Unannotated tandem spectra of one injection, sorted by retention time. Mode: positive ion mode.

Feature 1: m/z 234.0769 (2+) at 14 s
dominant: 112.0735,144.9931,234.0770
intermediate: 78.0002,78.0108,78.0193,78.0240,121.8482,121.8680,121.8877,121.8991,121.9133,163.0039,186.0194
minor: 77.9904,78.0316,78.0360,93.7545,108.7906,121.8789,126.8938,179.8404

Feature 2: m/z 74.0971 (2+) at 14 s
dominant: 74.0972
intermediate: 77.9869,78.0017,78.0115,78.0167,78.0239,78.0285
minor: 54.1779,56.0502,57.0345,58.7898,77.9770,77.9930,77.9962,78.0064,78.0356,78.0404,87.2543

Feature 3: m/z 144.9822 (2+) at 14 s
dominant: 62.9299,121.8971,121.9665,144.9821
intermediate: 77.9900,78.0008,78.0094,78.0151,78.0221,78.0344,108.6879,108.6961,121.8489,121.8671,121.8778,121.8868,121.9106,121.9214
minor: 54.1684,78.0276,108.6774,108.7105,121.8284,121.9063,121.9352,121.9439,126.7803,141.8457

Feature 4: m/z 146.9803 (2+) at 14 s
dominant: 64.9281,78.0026,78.0131,78.0242,121.8730,121.8923,121.9175,123.9646,146.9805
intermediate: 53.9866,54.1824,77.9772,77.9931,78.0173,78.0325,78.0372,102.1688,108.5867,121.8455,121.8542,121.9030,121.9409,126.6489,126.6629,126.6741,126.6839

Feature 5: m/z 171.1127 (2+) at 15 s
dominant: 72.0452,89.0717,125.1076,171.1128
intermediate: 55.0550,77.9866,77.9997,78.0131,78.0239,78.0345,83.0862,84.0815,121.8474,121.8738,121.8888,121.9101,121.9206,121.9410
minor: 57.0580,77.9775,77.9913,78.0040,78.0190,109.0890,109.1070,127.2548,180.3393,180.3592

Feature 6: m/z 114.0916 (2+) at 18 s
dominant: 114.0917
intermediate: 69.0708,77.9879,78.0005,78.0091,78.0141,78.0191,78.0250,78.0294,78.0354,79.0550,96.0812,121.8497,121.8650,121.8758,121.8910,121.9119,121.9331
minor: 72.0816,77.9928,83.1778,86.0716,97.0656,109.0698,118.7473,121.8602,121.9421,127.2140

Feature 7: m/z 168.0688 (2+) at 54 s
dominant: 168.0690
intermediate: 58.0660,77.9881,77.9993,78.0047,78.0114,78.0210,78.0263,78.0351,109.1327,109.1413,121.8545,121.8677,121.8789,121.8905,121.9015,121.9099,121.9197,121.9374,123.0113
minor: 54.1880,78.0162,102.6909,109.1525,121.8467,126.5381,127.2859,127.3092

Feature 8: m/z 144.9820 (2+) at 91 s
dominant: 62.9299,121.9664
intermediate: 78.0016,78.0117,78.0256,109.4498,121.8736,121.8960,121.9226,144.9821
minor: 77.9899,78.0172,78.0342,78.0384,121.9053,121.9125,121.9388

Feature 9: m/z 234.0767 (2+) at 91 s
dominant: 112.0736,144.9931,234.0771
intermediate: 78.0004,121.8758,121.9151
minor: 77.9892,78.0117,78.0202,78.0258,78.0344,109.0557,121.8874,121.8976,163.0038

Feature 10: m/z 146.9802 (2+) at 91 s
dominant: 64.9280,78.0036,78.0151,78.0241,121.8893,121.9011,121.9171,123.9647
intermediate: 54.1837,77.9872,77.9942,77.9980,78.0095,78.0285,78.0372,84.3889,93.7484,94.2218,95.3655,97.7498,108.6956,108.7028,121.8465,121.8674,121.8783,121.9447,122.0302,126.7817

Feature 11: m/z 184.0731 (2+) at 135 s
dominant: 86.0972,125.0000,184.0735
intermediate: 60.0816,71.0737,77.9876,77.9980,78.0181,78.0230,98.9846,121.8652,121.8771,121.8864,121.8982,121.9152
minor: 77.9923,78.0036,78.0075,78.0316,78.0365,109.0723,109.0798,121.8449,121.9058,121.9307,121.9400,127.2221,180.3040

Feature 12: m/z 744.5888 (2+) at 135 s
dominant: 86.0971,184.0734,744.5888
intermediate: 71.0737,98.9847,125.0000
minor: 60.0816

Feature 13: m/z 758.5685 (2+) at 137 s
dominant: 86.0971,125.0000,184.0733,758.5692
intermediate: 71.0737,98.9847
minor: 60.0816

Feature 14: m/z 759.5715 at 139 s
dominant: 86.0971,125.0000,184.0734,759.5723
intermediate: 71.0737,98.9847,185.0768
minor: 60.0816

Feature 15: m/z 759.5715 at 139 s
dominant: 86.0971,125.0000,184.0734,759.5726
intermediate: 71.0737,98.9847,185.0768
minor: 60.0816

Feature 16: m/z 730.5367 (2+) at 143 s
dominant: 86.0971,125.0001,184.0734,730.5388
intermediate: 71.0737,98.9847
minor: 60.0816

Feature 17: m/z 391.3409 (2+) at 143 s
dominant: 57.0343,57.0707,71.0863,75.0448,149.0234,149.0809
intermediate: 59.0500,85.1019,87.0448,93.0553,115.0756,121.0286,131.0705,133.0860,167.0340,167.0914,299.2946,391.3412
minor: 65.0394,101.0603,113.1329,119.0707,121.0398,279.1593

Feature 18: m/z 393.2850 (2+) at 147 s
dominant: 376.2593
intermediate: 57.0707,121.8720
minor: 57.0344,71.0865,75.0449,78.0010,78.0138,78.0236,121.8968,121.9165,149.0236,150.0273,393.2848

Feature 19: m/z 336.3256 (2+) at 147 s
dominant: 55.0551,69.0708,81.0706,95.0861,109.1015,301.2898,319.2993,336.3268
intermediate: 57.0709,67.0551,78.0017,78.0122,78.0194,78.0251,78.0325,83.0864,97.1019,108.8939,121.1017,121.8457,121.8647,121.8759,121.8847,121.8962,121.9107,123.1171,135.1175,352.8129

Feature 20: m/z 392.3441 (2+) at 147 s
dominant: 57.0343,57.0707,71.0863,75.0448,85.1018,131.0704,133.0860,149.0234,149.0810,150.0267,167.0913,392.3450
intermediate: 59.0499,72.0898,76.0482,78.0010,78.0134,78.0244,87.0448,93.0549,115.0757,121.8924,132.0740,150.0842,167.0339,168.0954,210.8545,300.2992

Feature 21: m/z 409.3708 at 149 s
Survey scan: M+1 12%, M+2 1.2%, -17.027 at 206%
dominant: 75.0451,77.9900,77.9951,77.9997,78.0109,78.0188,78.0236,78.0270,121.8708,121.8921,121.9077,121.9176,121.9247,392.3452
intermediate: 57.0344,57.0709,77.9798,77.9856,78.0315,78.0401,85.1014,121.8516,121.8621,121.9329,180.8067,207.0641,354.3811

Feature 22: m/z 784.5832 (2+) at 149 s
dominant: 86.0971,125.0000,184.0734,784.5838
intermediate: 71.0737,98.9847
minor: 60.0816

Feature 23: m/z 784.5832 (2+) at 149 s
dominant: 86.0971,125.0000,184.0733,784.5835
intermediate: 71.0737,98.9847
minor: 60.0816

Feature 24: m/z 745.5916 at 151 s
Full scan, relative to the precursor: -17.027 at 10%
dominant: 86.0971,184.0734,745.5924
intermediate: 71.0738,98.9847,125.0001,185.0769
minor: 60.0816,87.1003

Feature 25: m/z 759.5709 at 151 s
dominant: 86.0971,125.0000,184.0734,759.5724
intermediate: 71.0738,98.9847,185.0768
minor: 60.0816

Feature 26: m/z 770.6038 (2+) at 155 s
dominant: 86.0971,125.0000,184.0733,770.6039
intermediate: 71.0737,98.9846
minor: 60.0816

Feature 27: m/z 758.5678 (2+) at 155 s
dominant: 86.0971,184.0733,758.5688
intermediate: 71.0737,98.9846,125.0000
minor: 60.0816

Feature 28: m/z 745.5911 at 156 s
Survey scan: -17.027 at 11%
dominant: 86.0971,125.0001,184.0734,745.5923
intermediate: 71.0737,98.9847,185.0768
minor: 60.0816

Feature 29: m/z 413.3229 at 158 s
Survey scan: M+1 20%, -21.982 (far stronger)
dominant: 413.3236
intermediate: 121.8989
minor: 69.0542,77.9786,77.9882,77.9919,77.9966,78.0010,78.0062,78.0152,78.0266,78.0374,91.0051,121.8540,121.8713,121.8814,121.9213,121.9426,211.1703,222.8132,242.2464,275.1555,346.6650,353.7328,402.9481

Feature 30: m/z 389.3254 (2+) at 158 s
dominant: 55.0551,57.0344,69.0707,75.0449,77.9988,78.0113,78.0212,83.0864,93.0553,97.1017,111.1174,121.8685,121.8940,121.9123,131.0704,133.0862,149.0812,167.0913,389.3260
intermediate: 57.0709,78.0267,78.0362,81.0708,95.0864,119.0707,121.8857,125.1327,301.5230

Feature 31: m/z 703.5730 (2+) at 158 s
dominant: 86.0971,184.0735,703.5750
intermediate: 71.0737,98.9847,125.0000
minor: 104.1075

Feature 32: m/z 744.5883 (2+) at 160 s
dominant: 86.0971,184.0734,744.5886
intermediate: 71.0737,98.9847,125.0001
minor: 60.0816

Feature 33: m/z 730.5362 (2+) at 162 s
dominant: 86.0971,184.0734,730.5393
intermediate: 71.0738,98.9848,125.0001
minor: 60.0816

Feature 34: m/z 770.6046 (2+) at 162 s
dominant: 86.0971,184.0734,770.6043
intermediate: 71.0738,98.9847,125.0001
minor: 104.1074

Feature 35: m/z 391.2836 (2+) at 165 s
dominant: 57.0344,57.0707,71.0863,75.0448,85.1018,131.0704,133.0861,149.0234,149.0809,167.0915
intermediate: 59.0500,87.0447,89.0604,93.0552,99.1173,101.0603,115.0758,119.0706,121.8962,167.0343,299.2948
minor: 73.0292,77.0605,78.0011,78.0236,97.1021,113.1327,225.2585

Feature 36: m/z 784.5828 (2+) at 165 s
dominant: 86.0971,184.0734,784.5839
intermediate: 71.0737,98.9847,125.0001
minor: 60.0816

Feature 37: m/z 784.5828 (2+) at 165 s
dominant: 86.0971,125.0001,184.0735,784.5843
intermediate: 71.0738,98.9847
minor: 60.0816

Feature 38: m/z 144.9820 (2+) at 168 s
dominant: 62.9299,78.0005,78.0253,121.8709,121.8977,121.9191,121.9665
intermediate: 77.9928,78.0058,78.0144,78.0197,78.0299,78.0356,109.9212,109.9305,109.9402,121.8554,121.8811,121.9080,121.9397,144.9822
minor: 54.1820,91.5778,93.7538,100.0101,114.9846,121.8459,130.3501

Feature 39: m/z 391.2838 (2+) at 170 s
dominant: 57.0343,57.0707,71.0863,75.0448,85.1018,115.0756,131.0705,133.0861,149.0234,149.0810,167.0915
intermediate: 59.0500,78.0237,87.0448,89.0603,93.0553,97.1017,99.1172,101.0605,103.0760,119.0706,121.8946,167.0340,299.2945
minor: 77.9995,113.1329,121.8753,281.2835

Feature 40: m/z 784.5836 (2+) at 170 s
dominant: 86.0971,125.0001,184.0734,784.5842
intermediate: 71.0738,98.9847
minor: 60.0816

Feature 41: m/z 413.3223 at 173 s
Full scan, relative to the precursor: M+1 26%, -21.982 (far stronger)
dominant: 413.3236
intermediate: 121.8709,210.0371
minor: 61.0827,77.9643,77.9790,77.9890,77.9987,78.0043,78.0138,78.0203,78.0263,78.0327,78.0456,121.8513,121.8801,121.8878,121.8990,121.9116,121.9229,121.9354,231.0647,352.1988,396.2542

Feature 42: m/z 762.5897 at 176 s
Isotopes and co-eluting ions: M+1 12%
dominant: 86.0971,125.0001,184.0734,185.0769,762.5920
intermediate: 71.0737,98.9847,186.0778
minor: 60.0816,87.1004

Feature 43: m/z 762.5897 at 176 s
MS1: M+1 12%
dominant: 86.0971,125.0001,184.0734,185.0769,762.5922
intermediate: 71.0737,87.1004,98.9847,186.0778
minor: 60.0816

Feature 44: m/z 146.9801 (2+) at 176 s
dominant: 64.9281,78.0009,78.0104,78.0153,78.0227,78.0350,121.8663,121.8847,121.8960,121.9026,121.9089,121.9200,123.9646
intermediate: 77.9543,77.9864,77.9906,77.9953,78.0277,93.7494,108.6065,108.6152,110.0643,121.8479,121.9273,121.9347,126.6690,126.6845,162.9371

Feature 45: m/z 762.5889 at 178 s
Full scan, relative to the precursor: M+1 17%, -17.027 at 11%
dominant: 86.0972,184.0735,185.0770,762.5925
intermediate: 71.0737,87.1004,98.9847,125.0002,186.0779
minor: 60.0816

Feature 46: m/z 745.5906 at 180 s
dominant: 86.0971,124.9999,184.0733,745.5922
intermediate: 71.0737,98.9847,185.0768
minor: 60.0815,87.1003

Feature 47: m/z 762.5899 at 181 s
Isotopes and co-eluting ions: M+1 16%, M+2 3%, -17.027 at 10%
dominant: 86.0971,125.0001,184.0733,185.0768,762.5919
intermediate: 71.0737,98.9847,186.0777
minor: 60.0816,87.1003

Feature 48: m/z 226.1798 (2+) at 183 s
dominant: 55.0550,77.9992,81.0706,121.8721,121.8937,163.1480,180.1745,226.1801
intermediate: 67.0552,77.9882,77.9945,78.0100,78.0189,78.0240,78.0324,79.0550,83.0865,93.0704,95.0861,97.1018,107.0862,109.0189,121.1019,121.9099,121.9359,173.1328,181.1594,198.1855

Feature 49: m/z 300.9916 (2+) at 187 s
dominant: 165.9782,300.9922
intermediate: 77.9963,121.8669,121.9069,166.9860
minor: 77.9825,77.9872,78.0058,78.0110,78.0177,78.0229,78.0295,78.0344,78.0537,93.7518,108.0034,109.6518,109.6607,121.8565,121.8837,121.8943,121.9309,122.0061,127.9108,138.9665,355.2352,487.5380

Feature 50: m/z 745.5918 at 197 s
dominant: 86.0971,125.0001,184.0734,745.5929
intermediate: 71.0737,98.9847,185.0769
minor: 60.0817,87.1004,104.1075

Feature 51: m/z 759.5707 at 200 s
dominant: 86.0971,125.0001,184.0734,759.5728
intermediate: 71.0737,98.9847,185.0769
minor: 60.0816

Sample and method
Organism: Mus musculus
Mass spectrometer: Thermo Q Exactive HF hybrid Orbitrap
Sample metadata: material: cultured cells; treatment: DON (6-diazo-5-oxo-L-norleucine); chromatography: HILIC; SeQuant ZIC- pHILIC (150 x 2.1mm, 5um)
Title: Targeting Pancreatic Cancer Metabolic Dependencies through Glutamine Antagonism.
